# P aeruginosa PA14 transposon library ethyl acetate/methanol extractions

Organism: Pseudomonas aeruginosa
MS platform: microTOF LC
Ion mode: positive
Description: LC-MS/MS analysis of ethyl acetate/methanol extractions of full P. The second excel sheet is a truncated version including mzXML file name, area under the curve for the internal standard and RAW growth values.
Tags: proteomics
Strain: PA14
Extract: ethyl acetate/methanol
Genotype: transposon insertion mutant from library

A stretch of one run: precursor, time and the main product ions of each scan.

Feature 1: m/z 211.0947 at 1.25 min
77.044 61
114.050 86
150.131 74
168.068 999
169.070 77
179.068 70
182.083 61
183.087 218
192.064 112
193.072 64
196.060 487
197.070 86
206.943 80

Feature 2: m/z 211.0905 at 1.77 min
114.098 107
120.084 107
125.109 65
139.066 55
153.043 90
155.148 57
156.150 92
164.077 97
168.071 999
169.070 423
171.063 40
176.020 52
180.145 75
183.090 324
184.095 192
196.063 653
197.065 85
201.063 92

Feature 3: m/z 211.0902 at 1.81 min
70.066 127
118.060 105
154.072 173
168.066 999
169.067 164
170.075 93
177.053 118
181.072 53
182.088 111
183.091 510
184.102 93
192.056 84
192.940 84
196.061 838
197.072 260
205.005 93

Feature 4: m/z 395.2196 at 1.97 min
86.097 86
110.069 763
111.076 117
120.082 80
155.094 497
176.085 105
190.100 71
209.092 82
217.116 466
221.100 157
238.122 79
244.167 80
248.105 137
249.098 354
250.101 124
266.126 999
267.127 186
299.168 74
322.178 124
328.140 112
339.208 118
363.182 100

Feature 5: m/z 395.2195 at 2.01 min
110.073 999
155.092 900
167.115 111
171.074 111
181.095 247
182.092 114
183.155 111
195.115 123
211.139 228
217.117 466
221.108 182
245.116 382
249.099 530
250.101 126
266.127 968
267.121 176
305.154 117
327.172 154
328.142 170
332.120 160
345.167 244
363.183 139

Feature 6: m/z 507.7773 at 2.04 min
70.065 251
101.072 109
110.072 237
155.096 187
181.099 172
191.081 221
208.108 194
209.096 151
217.119 999
235.119 228
237.115 252
246.127 129
266.125 529
314.171 599
315.174 133
328.180 299
345.165 167
346.156 315
363.177 414
473.223 234
474.210 409
491.239 186

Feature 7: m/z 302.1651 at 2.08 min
70.065 361
72.079 122
84.042 253
126.063 128
130.052 182
134.061 108
136.077 442
147.078 280
153.132 122
155.037 108
156.070 111
162.075 111
169.135 402
189.126 216
197.129 999
227.111 263
228.099 132
233.129 574
234.131 351
236.144 138
244.130 479
261.122 310

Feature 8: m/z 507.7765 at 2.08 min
70.065 319
110.077 222
155.092 259
193.102 202
209.090 156
216.104 136
217.117 999
235.122 239
238.132 159
266.125 133
268.136 129
296.167 183
312.187 133
314.169 697
328.684 139
345.173 279
363.172 395
386.041 133
446.211 193
473.229 262
474.211 302
491.231 176

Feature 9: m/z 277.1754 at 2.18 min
70.066 479
71.068 127
84.043 401
86.095 301
98.061 305
130.054 345
131.052 165
137.066 115
147.079 435
165.140 119
169.137 671
170.136 109
181.138 138
183.149 654
184.150 215
194.137 180
197.127 136
211.143 999
212.147 188
227.100 522
244.130 186
264.206 397

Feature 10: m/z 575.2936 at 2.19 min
86.097 82
120.080 147
211.142 90
213.125 98
214.139 85
216.099 96
217.136 386
218.140 112
226.118 206
234.103 173
244.135 125
245.126 548
246.135 74
331.160 270
332.158 216
368.168 80
419.197 85
428.211 999
429.206 167
447.246 221
448.265 102
530.288 120

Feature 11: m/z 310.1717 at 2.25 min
70.066 524
84.079 399
86.096 42
98.056 42
104.054 144
120.081 404
125.070 40
129.101 127
130.085 227
135.096 71
147.115 357
153.105 99
181.097 108
185.026 39
217.134 622
218.137 121
226.156 199
227.143 97
244.167 999
245.165 224
263.135 49
300.171 170

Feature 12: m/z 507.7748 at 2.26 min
70.066 517
110.069 631
155.090 203
159.089 327
181.098 310
195.111 253
215.134 216
217.120 999
218.124 206
229.154 344
235.115 297
244.167 338
266.127 462
312.196 243
314.171 807
328.177 253
328.687 257
343.181 199
346.148 277
363.170 199
473.227 277
474.206 719

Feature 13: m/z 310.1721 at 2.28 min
70.066 617
84.078 81
104.053 107
120.081 372
121.084 65
125.073 61
129.102 88
130.083 236
147.114 271
148.082 93
154.070 49
158.088 45
181.102 119
199.128 45
204.075 53
209.123 59
217.132 429
218.134 56
226.156 221
244.165 999
245.133 95
300.172 67

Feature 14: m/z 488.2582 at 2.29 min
98.062 59
120.081 194
136.076 77
147.074 164
183.148 57
201.142 51
203.129 48
211.138 44
217.135 501
218.139 69
227.102 55
233.130 63
244.131 999
245.130 263
261.127 80
283.087 36
300.153 36
324.153 52
341.180 776
342.187 110
393.187 35
486.271 34

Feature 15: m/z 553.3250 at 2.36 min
70.066 121
147.078 206
183.154 214
184.106 201
195.076 111
211.144 360
212.104 393
213.104 121
229.154 999
230.113 981
231.121 130
244.131 600
245.123 113
246.105 129
267.129 136
309.144 255
310.150 185
325.185 189
343.197 175
423.250 144
440.244 253
441.248 232

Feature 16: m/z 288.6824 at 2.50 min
70.065 163
83.056 66
86.098 143
93.047 61
95.065 91
107.061 63
110.072 987
111.077 142
116.070 319
117.075 56
138.065 82
138.128 56
158.059 73
178.133 966
179.136 282
206.136 108
223.159 999
224.157 156
233.109 58
234.122 63
251.153 233
252.155 70

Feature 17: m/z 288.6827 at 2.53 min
70.064 112
83.063 46
86.095 84
110.073 999
111.075 57
116.074 251
123.120 44
147.055 44
155.092 58
161.093 44
166.059 49
178.135 394
179.137 90
180.119 41
183.147 78
189.056 45
206.126 116
223.156 477
224.158 206
234.129 83
235.053 46
251.148 309

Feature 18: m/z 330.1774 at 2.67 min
70.066 461
84.047 102
102.056 129
120.084 241
141.100 423
152.092 324
158.093 123
169.095 999
183.111 310
199.122 181
207.008 93
217.136 431
218.132 167
227.105 118
228.098 145
245.124 483
253.134 115
270.157 458
298.152 796
299.155 170
307.138 102
316.157 151

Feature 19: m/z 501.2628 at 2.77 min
70.065 127
120.084 182
133.063 110
136.078 213
155.081 285
183.151 295
195.115 94
204.142 91
213.088 510
217.135 161
229.100 152
230.116 999
231.115 243
233.130 333
240.170 109
245.129 339
252.133 197
261.121 268
301.188 190
337.223 174
365.214 243
408.190 120

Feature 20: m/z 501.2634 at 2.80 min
70.068 104
120.083 95
127.091 109
136.075 197
155.079 207
183.091 85
183.147 177
184.078 252
204.138 128
213.088 274
217.136 181
229.096 312
230.115 999
233.127 201
245.131 173
252.138 109
261.128 275
269.157 165
318.150 80
337.226 280
338.230 138
365.218 163

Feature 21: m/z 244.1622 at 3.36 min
92.056 67
116.046 89
130.069 67
146.067 53
154.062 78
156.086 89
158.059 44
159.068 999
160.072 89
162.062 75
168.083 69
172.075 203
173.085 89
175.060 167
183.065 53
184.084 72
186.071 78
196.069 94
198.091 114
212.101 75
216.112 80
242.151 58

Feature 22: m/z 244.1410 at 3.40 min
130.067 100
146.054 94
147.065 145
158.061 267
159.064 999
160.077 96
162.055 159
163.054 67
167.071 75
172.077 379
173.080 82
174.061 86
175.063 338
176.002 67
176.071 212
183.073 114
186.082 200
197.085 133
198.085 96
210.101 79
216.099 143
242.149 114

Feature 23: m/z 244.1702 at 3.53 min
132.046 44
159.067 410
160.073 179
164.158 46
172.077 269
173.077 121
174.089 46
175.060 86
184.077 247
185.088 52
186.061 40
198.088 52
199.106 54
242.153 173
244.170 999

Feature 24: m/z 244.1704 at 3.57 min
134.948 32
146.059 53
158.064 54
159.067 389
160.072 172
167.871 48
172.077 220
172.168 40
173.072 35
174.080 40
175.060 102
184.077 138
185.076 68
186.087 77
188.073 40
191.067 49
242.156 66
244.169 999

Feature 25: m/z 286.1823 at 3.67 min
132.039 77
158.059 125
159.067 359
160.076 146
168.086 72
172.076 197
173.081 146
175.068 138
176.062 102
182.108 118
184.076 290
185.084 69
186.057 192
190.989 82
196.069 97
198.093 364
199.089 77
200.070 69
253.023 85
270.186 487
271.193 85
286.181 999

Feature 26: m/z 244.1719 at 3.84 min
130.066 27
145.054 16
146.062 14
158.056 16
159.068 608
160.074 64
168.083 47
172.075 248
173.081 49
175.060 67
183.065 19
184.075 321
185.081 157
186.086 69
198.092 15
200.106 12
242.152 191
244.170 999

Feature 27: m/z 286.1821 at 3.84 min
130.061 111
146.063 95
158.059 90
159.069 444
160.079 127
162.052 199
171.071 103
172.076 115
175.061 273
176.062 76
183.064 150
184.075 526
185.078 134
186.061 127
198.092 329
202.085 103
214.083 90
230.192 93
240.139 113
268.177 101
270.181 160
286.180 999

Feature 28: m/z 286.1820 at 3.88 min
132.039 90
146.060 289
147.065 92
159.069 580
160.068 115
162.055 105
166.067 82
173.076 84
175.059 434
176.065 82
183.067 136
184.073 519
185.090 80
188.073 153
198.089 239
201.077 96
202.095 80
212.106 84
240.139 132
270.176 145
284.168 84
286.179 999

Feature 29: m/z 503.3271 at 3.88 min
159.070 20
226.254 27
229.149 35
242.156 30
244.069 33
244.171 999
245.174 200
246.170 41
247.247 23
260.166 377
261.166 121
275.302 29
327.690 40
355.162 20
410.460 27
495.237 39
501.341 22

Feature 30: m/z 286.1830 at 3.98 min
146.057 83
158.062 226
159.067 343
160.071 127
162.056 153
172.074 312
175.062 223
176.074 102
183.070 152
184.076 413
185.079 111
186.083 135
188.073 123
198.092 489
199.100 55
200.074 56
202.085 60
212.105 63
226.125 56
254.160 67
270.185 84
286.181 999

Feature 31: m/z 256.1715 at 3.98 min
146.057 159
147.065 86
157.067 66
159.068 288
160.069 134
172.073 243
174.055 50
175.064 999
184.077 488
185.087 134
186.056 418
187.052 64
188.063 148
189.082 64
198.089 66
200.097 84
201.081 75
202.081 134
227.099 52
238.260 59
243.105 73
252.962 73

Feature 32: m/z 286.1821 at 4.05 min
146.059 139
156.082 65
158.058 188
159.069 298
160.073 103
162.054 110
172.078 236
173.078 67
175.061 290
176.073 129
180.085 52
183.067 89
184.075 513
185.080 136
186.081 135
188.071 97
196.077 53
198.091 353
199.097 129
201.078 51
240.138 84
286.179 999

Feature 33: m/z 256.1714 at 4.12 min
104.063 44
132.046 43
133.052 45
146.058 124
147.065 102
158.066 69
159.064 218
172.077 299
173.085 85
174.060 86
175.064 726
176.070 74
184.077 311
185.080 155
186.055 999
187.062 47
188.075 95
198.091 36
200.072 99
201.080 74
202.087 135
256.172 230

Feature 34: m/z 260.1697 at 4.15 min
146.061 55
147.068 85
175.064 559
176.067 53
188.072 84
189.076 23
260.168 999

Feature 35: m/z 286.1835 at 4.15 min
146.058 78
158.062 136
159.068 388
160.074 66
162.056 197
172.077 116
174.053 83
175.062 157
183.070 117
184.076 314
185.083 81
186.081 111
188.073 98
198.091 486
199.094 112
200.072 81
201.078 63
202.089 57
212.107 105
226.127 71
240.146 51
286.180 999

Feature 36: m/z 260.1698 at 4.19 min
146.061 75
147.068 103
174.056 13
175.064 625
176.067 51
188.072 77
189.078 20
258.181 20
260.167 999

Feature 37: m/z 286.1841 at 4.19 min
156.079 49
158.060 132
159.069 226
160.073 51
162.057 110
172.076 149
173.078 35
174.055 69
175.061 96
183.068 140
184.075 441
185.081 90
186.060 108
188.072 66
198.091 385
199.098 71
200.078 52
202.089 35
212.107 68
226.125 39
240.137 63
286.181 999

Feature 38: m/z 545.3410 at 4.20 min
174.054 40
186.052 30
198.091 32
212.101 46
226.119 27
260.163 63
261.171 47
268.167 30
270.188 94
271.189 123
272.201 96
274.182 80
275.185 44
286.180 999
287.184 227
288.199 166
339.882 31
340.222 30
358.798 28
390.335 25
405.182 36
505.745 29

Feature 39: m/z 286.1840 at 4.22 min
146.060 62
158.060 122
159.068 238
160.072 54
162.056 106
172.075 165
174.057 40
175.061 70
176.071 51
183.069 129
184.075 466
185.082 144
186.062 53
188.071 29
198.091 498
199.096 116
202.087 42
212.108 80
226.124 59
240.138 51
268.165 30
286.181 999

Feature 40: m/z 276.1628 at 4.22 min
133.051 28
146.060 229
147.067 104
158.060 66
159.067 374
160.070 80
162.055 79
172.076 189
173.083 51
174.061 35
175.062 898
176.067 117
186.088 130
188.070 153
189.074 47
200.105 25
202.086 246
216.104 40
230.119 30
273.205 30
274.180 999
276.162 276

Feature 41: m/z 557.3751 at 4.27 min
172.075 40
173.089 40
185.080 56
198.091 67
210.082 41
227.156 40
236.109 62
268.167 41
270.184 924
271.189 105
272.198 462
273.206 48
274.181 68
286.181 999
287.186 92
288.088 57
288.197 108
298.211 46
313.155 51
321.328 48
331.833 41
435.748 48

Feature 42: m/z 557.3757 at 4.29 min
185.086 57
197.123 34
199.104 32
200.097 38
245.116 37
268.157 36
270.185 867
271.190 185
272.204 364
273.206 69
274.178 69
285.208 61
286.181 999
287.181 137
288.193 293
289.189 58
298.212 36
300.196 32
310.251 41
421.850 45
468.735 51
536.916 37

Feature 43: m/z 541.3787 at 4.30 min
270.185 999
271.187 162
272.199 411
273.202 74
284.192 26
286.181 76

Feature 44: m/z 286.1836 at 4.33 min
146.058 46
156.079 35
158.060 142
159.067 300
160.071 80
162.055 109
172.075 181
174.056 46
175.062 84
176.070 64
183.068 155
184.077 414
185.082 146
188.070 42
198.091 554
199.095 101
212.107 83
226.123 66
240.137 66
268.171 34
284.201 37
286.181 999

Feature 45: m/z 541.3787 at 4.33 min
270.186 999
271.191 250
272.201 855
273.204 118
274.199 25
286.178 79

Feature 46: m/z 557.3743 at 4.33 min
146.067 24
158.059 21
159.066 50
172.076 63
184.076 31
185.086 37
198.090 22
235.884 21
270.186 903
271.189 148
272.024 22
272.202 674
273.200 106
274.182 20
286.180 999
287.183 243
288.195 286
289.205 31
295.762 22
300.241 26
342.189 22
508.775 28

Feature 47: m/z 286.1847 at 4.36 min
130.065 44
146.061 49
156.081 39
158.061 147
159.069 487
160.074 67
162.055 136
172.076 234
174.056 57
175.063 65
176.070 59
183.069 155
184.076 596
185.083 141
186.083 108
188.070 44
198.092 576
199.096 112
212.107 76
226.123 67
240.139 89
286.182 999

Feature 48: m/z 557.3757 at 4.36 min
146.059 29
172.073 20
184.074 32
185.089 24
198.101 36
270.185 818
271.189 172
272.202 572
273.205 74
274.207 24
284.202 26
286.179 999
287.184 110
288.193 300
289.195 48
476.816 26

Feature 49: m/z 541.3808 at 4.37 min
270.185 999
271.187 104
272.201 575
273.206 127

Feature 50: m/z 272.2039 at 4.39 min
146.060 11
158.060 8
159.069 393
160.073 44
168.080 35
170.059 9
172.077 192
173.081 36
175.063 29
184.077 321
185.083 138
186.089 65
187.092 10
188.073 11
198.092 21
270.187 365
272.202 999

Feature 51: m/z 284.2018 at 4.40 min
146.063 189
156.080 64
158.061 231
159.067 601
160.076 77
162.054 130
172.076 284
174.055 78
175.062 192
180.076 58
183.068 177
184.075 965
185.084 186
186.062 159
188.074 204
198.091 999
199.098 191
202.090 118
212.107 89
226.125 98
240.142 147
284.202 396

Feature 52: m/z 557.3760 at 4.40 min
159.070 82
173.089 48
198.091 45
204.102 55
227.022 29
237.994 42
263.154 33
270.185 999
271.190 296
272.200 868
273.203 77
284.193 36
285.204 111
286.179 240
287.177 29
288.196 999
289.193 229
290.188 30
360.189 46
370.373 50
478.223 34
502.598 50

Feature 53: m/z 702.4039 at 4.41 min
222.017 41
240.133 33
255.972 55
270.196 25
280.124 30
285.214 38
286.184 145
287.177 37
288.198 999
289.202 169
290.196 29
305.114 42
338.978 42
347.956 30
409.170 36
411.184 33
412.154 29
423.240 33
437.204 92
564.103 34
661.327 40

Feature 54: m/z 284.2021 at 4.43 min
130.067 110
146.062 86
158.065 92
159.068 883
160.074 154
162.056 89
172.074 286
173.080 122
174.059 126
175.064 308
176.074 75
183.071 97
184.077 324
185.080 97
188.074 139
198.091 659
199.099 62
202.089 167
212.103 144
226.112 53
240.136 94
284.202 999

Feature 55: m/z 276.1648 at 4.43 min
130.070 24
146.059 47
147.066 70
159.067 21
160.068 31
161.074 41
172.078 24
173.078 31
174.079 25
175.064 432
176.066 53
188.071 110
189.077 49
273.207 168
274.185 999

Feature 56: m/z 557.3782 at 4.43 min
185.083 48
270.186 999
271.190 191
272.200 362
273.196 44
284.200 102
285.207 50
286.179 83
288.196 479
289.196 51
408.745 21

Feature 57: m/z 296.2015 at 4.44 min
150.101 235
158.067 189
159.065 999
160.077 594
161.087 229
172.077 758
173.087 464
176.003 235
177.083 196
179.009 189
183.065 183
184.076 327
185.091 359
187.089 183
198.091 215
200.106 261
204.039 248
213.944 176
242.152 176
264.123 183
293.192 183
296.201 868

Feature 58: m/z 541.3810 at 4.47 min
270.186 688
271.190 75
272.202 999
273.206 129

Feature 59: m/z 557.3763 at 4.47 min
270.186 656
271.191 127
272.203 999
273.205 168
284.203 38
286.184 23
288.197 765
289.202 103

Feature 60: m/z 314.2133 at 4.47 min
146.056 401
156.078 401
159.066 999
160.074 490
172.077 678
174.063 294
175.057 526
176.077 847
184.073 348
185.082 909
186.083 401
188.066 508
196.060 250
197.079 268
200.106 330
202.079 713
216.116 294
226.082 250
272.195 392
291.906 276
296.206 517
297.200 285
